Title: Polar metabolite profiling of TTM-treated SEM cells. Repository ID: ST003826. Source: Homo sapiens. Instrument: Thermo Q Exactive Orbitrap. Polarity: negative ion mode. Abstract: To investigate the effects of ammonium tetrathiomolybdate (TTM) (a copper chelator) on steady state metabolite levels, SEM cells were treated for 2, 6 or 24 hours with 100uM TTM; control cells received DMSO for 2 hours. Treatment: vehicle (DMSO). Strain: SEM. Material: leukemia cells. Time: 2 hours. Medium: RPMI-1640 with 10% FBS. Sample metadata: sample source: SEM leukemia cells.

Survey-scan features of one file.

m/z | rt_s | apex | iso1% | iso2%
154.963 | 315 | 7.3e6 | - | -
178.992 | 315 | 6.6e6 | - | -
426.936 | 316 | 6.7e7 | 16 | -
94.980 | 316 | 7.9e6 | - | -
335.061 | 316 | 4.2e6 | - | -
172.025 | 322 | 5.0e6 | - | -
94.980 | 323 | 6.8e6 | - | -
138.986 | 324 | 1.7e8 | - | -
110.991 | 324 | 2.5e7 | - | -
394.986 | 329 | 1.4e7 | - | -
170.995 | 329 | 5.1e6 | - | -
110.991 | 335 | 2.5e7 | - | -
87.885 | 341 | 1.0e7 | - | -
151.981 | 342 | 3.8e6 | - | -
427.940 | 354 | 1.2e7 | - | -
110.991 | 364 | 9.3e6 | - | -
87.885 | 373 | 8.8e6 | - | -
122.991 | 377 | 7.9e6 | - | -
812.921 | 380 | 4.8e6 | 36 | 27
75.009 | 385 | 5.6e6 | - | -
335.043 | 391 | 4.2e6 | 11 | -
163.024 | 394 | 9.9e6 | - | -
119.035 | 395 | 1.0e7 | - | -
291.052 | 395 | 4.7e6 | 11 | -
287.040 | 395 | 3.9e6 | - | -
128.035 | 396 | 2.9e7 | 5 | -
173.009 | 397 | 9.4e7 | 7 | 1
111.008 | 397 | 7.7e6 | 7 | -
317.051 | 397 | 4.3e6 | 15 | -
364.990 | 398 | 1.9e8 | 15 | 8
263.040 | 398 | 2.0e7 | 10 | -
152.035 | 398 | 1.2e7 | 7 | -
273.999 | 398 | 1.1e7 | 15 | 9
161.009 | 398 | 1.1e7 | - | -
321.000 | 398 | 6.2e6 | 14 | 14
201.040 | 398 | 4.9e6 | 11 | 92
258.061 | 398 | 4.9e6 | 12 | -
177.040 | 398 | 4.3e6 | - | -
335.061 | 399 | 5.8e7 | 13 | 3
119.035 | 399 | 1.5e7 | 5 | -
193.035 | 399 | 8.2e6 | 7 | -
275.040 | 399 | 4.4e6 | 10 | 50
89.024 | 400 | 6.2e7 | 3 | 1
199.024 | 402 | 2.0e7 | 10 | -
207.051 | 402 | 8.8e6 | 7 | -
265.056 | 402 | 4.4e6 | - | -
173.026 | 403 | 4.6e6 | - | -
159.010 | 404 | 3.5e7 | 7 | -
217.035 | 404 | 5.0e6 | 9 | -
75.009 | 405 | 1.2e8 | - | -
293.051 | 405 | 4.6e7 | 11 | 2
75.009 | 407 | 1.2e8 | 3 | 1
159.010 | 407 | 5.9e7 | 4 | 80
99.009 | 407 | 1.9e7 | 4 | 4
158.014 | 407 | 1.5e7 | 5 | 16
245.010 | 407 | 4.3e6 | 8 | -
331.011 | 409 | 1.0e7 | 12 | -
362.053 | 409 | 4.5e6 | - | -
192.051 | 410 | 2.6e7 | 7 | -
161.009 | 411 | 4.4e7 | - | -
790.940 | 418 | 7.6e6 | 38 | -
335.042 | 418 | 4.3e6 | - | -
191.019 | 420 | 7.0e6 | 8 | -
323.061 | 420 | 6.5e6 | 14 | -
129.019 | 420 | 5.2e6 | 8 | -
261.061 | 420 | 4.8e6 | - | -
171.041 | 420 | 4.3e6 | - | -
233.030 | 420 | 4.0e6 | 9 | -
231.050 | 425 | 5.0e6 | - | -
114.056 | 426 | 1.7e7 | 5 | -
105.019 | 427 | 2.6e7 | - | -
333.018 | 427 | 8.5e6 | 16 | 6
94.980 | 429 | 7.4e6 | - | -
189.021 | 432 | 3.0e7 | - | -
188.024 | 432 | 7.6e6 | - | -
105.019 | 436 | 1.3e9 | - | -
107.023 | 436 | 1.2e7 | 7 | -
105.019 | 440 | 1.5e9 | 3 | 1
119.035 | 441 | 7.0e6 | - | -
341.018 | 442 | 2.7e7 | 11 | 2
130.014 | 442 | 1.7e7 | - | -
234.991 | 442 | 8.3e6 | - | -
89.024 | 444 | 9.0e6 | - | -
105.016 | 444 | 8.7e6 | - | -
330.979 | 444 | 5.4e6 | 9 | 7
219.031 | 446 | 5.7e8 | 7 | 2
218.035 | 446 | 1.4e8 | - | -
253.001 | 446 | 5.3e7 | 5 | 4
75.008 | 446 | 1.6e7 | - | -
165.040 | 446 | 1.0e7 | 8 | -
130.014 | 448 | 4.0e7 | 4 | -
94.980 | 450 | 8.2e6 | - | -
105.019 | 452 | 5.8e8 | - | -
130.014 | 452 | 4.5e7 | - | -
192.051 | 452 | 1.8e7 | 7 | -
127.003 | 452 | 1.0e7 | 7 | -
170.993 | 452 | 8.6e6 | 8 | -
135.030 | 452 | 6.5e6 | - | -
381.078 | 452 | 4.0e6 | 19 | -
306.063 | 455 | 8.4e6 | - | -
215.019 | 455 | 5.6e6 | - | -
403.060 | 456 | 5.9e6 | - | -
190.035 | 457 | 6.2e7 | 7 | 2
130.014 | 457 | 5.1e7 | 4 | -
304.048 | 457 | 1.0e7 | 27 | -
94.980 | 457 | 8.7e6 | - | -
305.068 | 458 | 4.9e6 | 13 | -
275.021 | 459 | 3.9e6 | - | -
131.035 | 463 | 5.8e6 | 7 | -
283.012 | 463 | 5.0e6 | 11 | -
127.003 | 464 | 5.6e6 | - | -
88.004 | 465 | 1.4e7 | 3 | -
249.042 | 466 | 1.2e8 | 8 | 2
248.045 | 466 | 3.1e7 | 10 | 31
136.033 | 466 | 1.3e7 | - | -
94.980 | 466 | 1.0e7 | - | -
336.074 | 466 | 5.1e6 | 17 | -
201.040 | 467 | 1.1e7 | - | -
366.085 | 467 | 5.4e6 | 17 | -
229.958 | 467 | 4.2e6 | - | -
222.061 | 470 | 2.3e7 | 9 | 2
394.079 | 470 | 5.0e6 | 19 | -
402.991 | 471 | 7.0e6 | 15 | 10
291.072 | 471 | 4.3e6 | 12 | -
277.037 | 472 | 6.6e7 | 8 | 2
276.040 | 472 | 1.4e7 | - | -
373.069 | 473 | 6.6e6 | 15 | -
335.042 | 474 | 1.7e8 | 10 | 3
334.046 | 474 | 4.4e7 | - | -
365.083 | 475 | 1.5e7 | - | -
94.980 | 475 | 8.6e6 | - | -
369.013 | 475 | 6.9e6 | 14 | -
219.050 | 475 | 4.0e6 | - | -
201.051 | 477 | 8.5e7 | 7 | 1
337.058 | 478 | 7.0e7 | 12 | 3
336.062 | 478 | 1.7e7 | - | -
349.038 | 478 | 4.8e6 | 13 | -
306.051 | 479 | 4.1e7 | - | -
327.056 | 479 | 2.8e7 | 13 | 4
307.047 | 480 | 1.6e8 | 12 | 2
103.003 | 480 | 1.6e8 | 4 | 1
339.073 | 480 | 2.8e7 | 15 | 4
117.019 | 480 | 7.8e6 | - | -
338.077 | 480 | 6.6e6 | - | -
263.057 | 480 | 4.3e6 | - | -
163.024 | 481 | 7.3e8 | 6 | 1
309.063 | 481 | 1.5e8 | 11 | -
308.066 | 481 | 3.9e7 | - | -
341.018 | 481 | 1.4e7 | 10 | -
101.024 | 481 | 4.3e6 | - | -
329.072 | 482 | 2.0e7 | 19 | -
343.033 | 482 | 7.3e6 | - | -
165.040 | 484 | 8.9e8 | 5 | 1
245.043 | 484 | 1.0e7 | - | -
331.088 | 484 | 6.0e6 | - | -
163.019 | 484 | 5.8e6 | - | -
325.023 | 484 | 5.0e6 | - | -
135.020 | 484 | 4.5e6 | - | -
299.061 | 485 | 1.7e7 | 11 | -
117.019 | 485 | 1.5e7 | 7 | -
147.030 | 485 | 8.5e6 | - | -
459.044 | 485 | 6.9e6 | - | -
323.007 | 485 | 6.2e6 | - | -
135.030 | 486 | 4.0e9 | 5 | 1
271.066 | 486 | 3.9e7 | 12 | -
431.049 | 486 | 1.3e7 | 21 | -
295.012 | 487 | 1.9e7 | 7 | -
165.049 | 487 | 5.0e6 | - | -
279.052 | 488 | 9.2e8 | 9 | 2
278.056 | 488 | 2.3e8 | - | -
313.023 | 488 | 6.1e7 | 7 | 4
89.024 | 488 | 1.2e7 | - | -
135.038 | 488 | 6.4e6 | - | -
391.000 | 488 | 5.6e6 | - | -
134.987 | 488 | 5.1e6 | - | -
135.071 | 488 | 5.1e6 | - | -
105.019 | 494 | 5.3e7 | - | -
96.970 | 495 | 1.6e7 | - | -
135.025 | 497 | 1.3e7 | - | -
355.051 | 498 | 8.1e6 | 18 | -
321.082 | 498 | 7.3e6 | 22 | -
294.054 | 498 | 4.6e6 | - | -
357.067 | 498 | 4.4e6 | 14 | -
191.019 | 500 | 9.6e7 | 7 | 2
129.019 | 501 | 1.0e8 | 5 | 1
335.042 | 501 | 9.0e7 | 11 | 2
383.046 | 501 | 3.0e7 | 15 | 3
334.046 | 501 | 2.5e7 | - | -
248.045 | 501 | 1.2e7 | - | -
363.037 | 501 | 1.1e7 | 16 | -
391.032 | 501 | 9.5e6 | 14 | -
85.029 | 501 | 6.7e6 | - | -
319.067 | 501 | 4.8e6 | - | -
207.051 | 501 | 4.5e6 | - | -
235.045 | 501 | 4.0e6 | - | -
96.970 | 504 | 2.3e7 | - | -
182.045 | 504 | 5.0e6 | 8 | -
98.967 | 505 | 8.1e6 | - | -
201.040 | 505 | 5.3e6 | 10 | -
197.807 | 506 | 1.3e7 | - | -
160.842 | 506 | 6.0e6 | - | -
231.050 | 508 | 1.6e7 | 9 | -
195.810 | 508 | 9.6e6 | - | -
199.805 | 508 | 5.5e6 | - | -
162.839 | 508 | 5.3e6 | - | -
305.051 | 511 | 6.2e6 | - | -
394.964 | 515 | 3.6e8 | 14 | 8
249.042 | 515 | 5.1e7 | 6 | 1
313.023 | 515 | 4.4e7 | 9 | -
306.985 | 515 | 4.3e7 | 13 | 8
197.807 | 515 | 3.6e7 | - | -
195.810 | 515 | 2.7e7 | - | -
199.805 | 515 | 1.8e7 | - | -
160.842 | 515 | 1.7e7 | - | -
162.839 | 515 | 1.6e7 | - | -
257.981 | 515 | 1.3e7 | - | -
248.045 | 515 | 1.3e7 | - | -
277.037 | 515 | 9.0e6 | - | -
426.937 | 515 | 7.2e6 | - | -
283.012 | 515 | 6.2e6 | - | -
164.836 | 515 | 5.6e6 | - | -
343.033 | 515 | 5.1e6 | - | -
364.990 | 515 | 4.7e6 | - | -
295.012 | 515 | 4.3e6 | - | -
259.984 | 515 | 4.3e6 | - | -
309.063 | 516 | 1.4e8 | 11 | 2
166.043 | 516 | 5.3e7 | - | -
308.067 | 516 | 3.6e7 | - | -
337.058 | 516 | 2.7e7 | 10 | -
336.062 | 516 | 6.2e6 | - | -
237.061 | 517 | 1.0e7 | 9 | -
75.009 | 517 | 6.8e6 | - | -
165.032 | 517 | 6.6e6 | - | -
329.072 | 517 | 4.9e6 | - | -
365.053 | 518 | 1.4e7 | 13 | -
130.051 | 518 | 4.2e6 | - | -
165.047 | 519 | 8.5e6 | - | -
129.019 | 520 | 2.2e7 | - | -
195.051 | 520 | 8.0e6 | 8 | -
165.040 | 521 | 1.3e9 | 5 | 1
339.074 | 521 | 4.1e8 | 11 | 3
338.077 | 521 | 1.0e8 | - | -
371.019 | 521 | 2.3e7 | 16 | 4
196.025 | 521 | 2.0e7 | 12 | -
331.087 | 521 | 2.0e7 | 13 | 4
193.035 | 521 | 1.1e7 | - | -
373.044 | 521 | 5.4e6 | 14 | -
355.034 | 521 | 4.0e6 | 16 | -
353.070 | 521 | 3.9e6 | 14 | -
166.998 | 524 | 4.5e6 | - | -
94.980 | 525 | 8.1e6 | - | -
115.003 | 531 | 4.7e6 | - | -
293.051 | 540 | 4.0e7 | - | -
467.084 | 540 | 7.9e6 | 19 | 5
217.046 | 541 | 1.6e7 | 8 | -
124.007 | 542 | 2.9e7 | 2 | 4
257.981 | 542 | 9.0e6 | - | -
335.042 | 542 | 8.9e6 | - | -
145.062 | 543 | 3.6e7 | 6 | 1
217.035 | 543 | 9.6e6 | 8 | -
349.077 | 547 | 6.4e7 | 15 | 3
394.965 | 549 | 5.9e8 | 17 | 8
165.040 | 549 | 2.1e8 | - | -
306.985 | 549 | 8.7e7 | 12 | 8
279.052 | 549 | 7.6e7 | 9 | -
337.058 | 549 | 5.9e7 | 11 | -
153.996 | 549 | 5.8e7 | 6 | 4
307.047 | 549 | 5.8e7 | 10 | -
257.981 | 549 | 5.0e7 | - | -
335.042 | 549 | 3.1e7 | - | -
331.071 | 549 | 2.5e7 | 12 | -
278.056 | 549 | 1.8e7 | - | -
249.042 | 549 | 1.5e7 | - | -
306.051 | 549 | 1.4e7 | - | -
336.062 | 549 | 1.4e7 | - | -
259.984 | 549 | 1.2e7 | - | -
277.037 | 549 | 1.1e7 | 10 | -
426.936 | 549 | 8.6e6 | - | -
138.986 | 549 | 7.1e6 | - | -
334.046 | 549 | 6.8e6 | - | -
169.991 | 549 | 6.7e6 | - | -
437.074 | 549 | 6.4e6 | - | -
276.987 | 549 | 6.2e6 | - | -
364.991 | 549 | 5.5e6 | - | -
152.988 | 549 | 4.0e6 | - | -
94.980 | 551 | 1.4e7 | - | -
131.046 | 551 | 6.7e6 | 5 | -
409.098 | 553 | 3.6e7 | 17 | 3
200.056 | 553 | 4.4e6 | 9 | -
245.030 | 554 | 6.1e6 | 11 | -
161.045 | 555 | 6.7e6 | 6 | -
133.014 | 555 | 4.2e6 | 6 | -
188.056 | 556 | 3.9e6 | 8 | -
379.088 | 560 | 8.0e7 | 16 | 3
226.035 | 564 | 4.8e6 | 11 | -
177.040 | 565 | 7.1e6 | 8 | -
244.046 | 565 | 4.5e6 | - | -
351.093 | 565 | 3.9e6 | 15 | -
255.014 | 566 | 9.8e6 | 12 | -
229.976 | 566 | 3.9e6 | 7 | -
279.052 | 568 | 3.4e7 | - | -
309.063 | 568 | 2.1e7 | 10 | -
306.985 | 568 | 1.3e7 | 14 | 10
249.042 | 568 | 1.1e7 | - | -
278.057 | 568 | 8.6e6 | - | -
257.981 | 568 | 6.5e6 | - | -
308.067 | 568 | 5.1e6 | - | -
323.062 | 569 | 1.1e7 | 12 | 3
326.051 | 569 | 6.4e6 | 11 | -
203.019 | 570 | 1.4e7 | 7 | -
305.051 | 570 | 1.2e7 | - | -
102.056 | 570 | 9.9e6 | 7 | -
304.067 | 570 | 6.0e6 | 12 | -
235.045 | 570 | 5.7e6 | - | -
104.035 | 570 | 4.3e6 | - | -
315.080 | 570 | 4.0e6 | - | -
146.046 | 571 | 2.3e8 | 6 | 1
128.035 | 571 | 3.4e7 | 6 | -
277.056 | 571 | 8.5e6 | - | -
347.062 | 571 | 4.6e6 | 10 | -
319.067 | 572 | 5.6e6 | - | -
207.051 | 573 | 1.0e7 | 8 | -
275.040 | 574 | 1.8e7 | 10 | 2
247.045 | 576 | 1.6e7 | 9 | 11
197.009 | 576 | 6.7e6 | - | -
174.040 | 577 | 4.2e7 | 7 | 1
134.046 | 579 | 9.0e6 | - | -
229.035 | 579 | 6.0e6 | 12 | -
182.058 | 579 | 4.1e6 | - | -
333.046 | 580 | 2.1e7 | - | -
75.009 | 580 | 1.7e7 | - | -
201.040 | 581 | 4.1e7 | 8 | 1
265.056 | 581 | 1.2e7 | 10 | 3
193.035 | 581 | 7.5e6 | 7 | -
153.997 | 583 | 2.3e7 | 6 | 4
132.030 | 583 | 9.7e6 | 5 | -
304.060 | 584 | 1.2e7 | 10 | -
503.054 | 585 | 3.9e7 | 19 | 8
506.058 | 585 | 6.3e6 | 18 | 8
335.042 | 586 | 6.2e6 | 13 | -
279.052 | 586 | 5.6e6 | - | -
75.009 | 587 | 7.2e7 | 2 | 1
391.032 | 587 | 5.0e6 | 15 | -
191.019 | 588 | 4.3e7 | 7 | 1
75.009 | 589 | 7.0e7 | 2 | 1
212.020 | 589 | 1.5e7 | 11 | -
187.024 | 591 | 8.5e6 | - | -
426.022 | 591 | 6.0e6 | - | -
364.069 | 591 | 5.8e6 | 24 | 5
289.056 | 591 | 3.9e6 | - | -
141.019 | 593 | 4.9e6 | 7 | -
221.030 | 593 | 4.4e6 | 7 | -
163.025 | 595 | 1.7e7 | - | -
304.067 | 595 | 4.5e6 | 13 | -
274.056 | 596 | 2.2e7 | - | -
135.030 | 598 | 2.2e7 | - | -
277.943 | 599 | 5.8e6 | 7 | 10
164.056 | 600 | 5.8e7 | 5 | 1
606.074 | 600 | 1.1e7 | 20 | 5
291.035 | 600 | 6.0e6 | 11 | -
320.062 | 600 | 5.5e6 | - | -
163.024 | 602 | 7.0e7 | - | -
117.019 | 603 | 1.4e7 | 4 | -
261.061 | 604 | 1.7e7 | 11 | 1
89.024 | 604 | 7.7e6 | - | -
182.009 | 604 | 4.3e6 | - | -
231.050 | 609 | 4.8e7 | 9 | 1
147.030 | 610 | 1.5e7 | 6 | -
157.014 | 610 | 6.5e6 | 7 | -
335.062 | 610 | 5.5e6 | - | -
173.009 | 613 | 4.0e6 | 7 | -
163.025 | 614 | 5.9e7 | - | -
281.051 | 615 | 6.6e6 | 11 | -
145.014 | 616 | 6.3e6 | 6 | -
163.025 | 619 | 8.1e7 | 5 | 1
207.014 | 619 | 7.7e7 | 6 | 2
75.009 | 619 | 3.2e7 | 2 | 1
415.036 | 619 | 2.4e7 | 15 | 4
325.077 | 619 | 1.5e7 | 12 | 3
171.030 | 619 | 9.4e6 | - | -
422.026 | 619 | 5.4e6 | - | -
423.022 | 621 | 2.1e7 | 13 | 4
171.030 | 624 | 1.4e7 | 8 | -
242.030 | 624 | 8.2e6 | 9 | -
215.019 | 624 | 6.4e6 | 8 | -
105.019 | 625 | 2.9e7 | - | -
205.035 | 625 | 6.0e6 | 8 | -
394.965 | 626 | 1.3e8 | 16 | 8
135.030 | 626 | 4.7e7 | 5 | 1
279.052 | 626 | 2.0e7 | - | -
153.997 | 626 | 1.9e7 | 7 | -
306.985 | 626 | 1.4e7 | 11 | 8
165.040 | 626 | 1.2e7 | - | -
351.037 | 626 | 1.2e7 | 13 | -
257.981 | 626 | 7.1e6 | - | -
249.042 | 626 | 6.9e6 | - | -
278.056 | 626 | 4.7e6 | - | -
103.003 | 628 | 1.4e7 | 3 | -
307.067 | 628 | 5.0e6 | - | -
234.061 | 631 | 5.5e6 | 9 | -
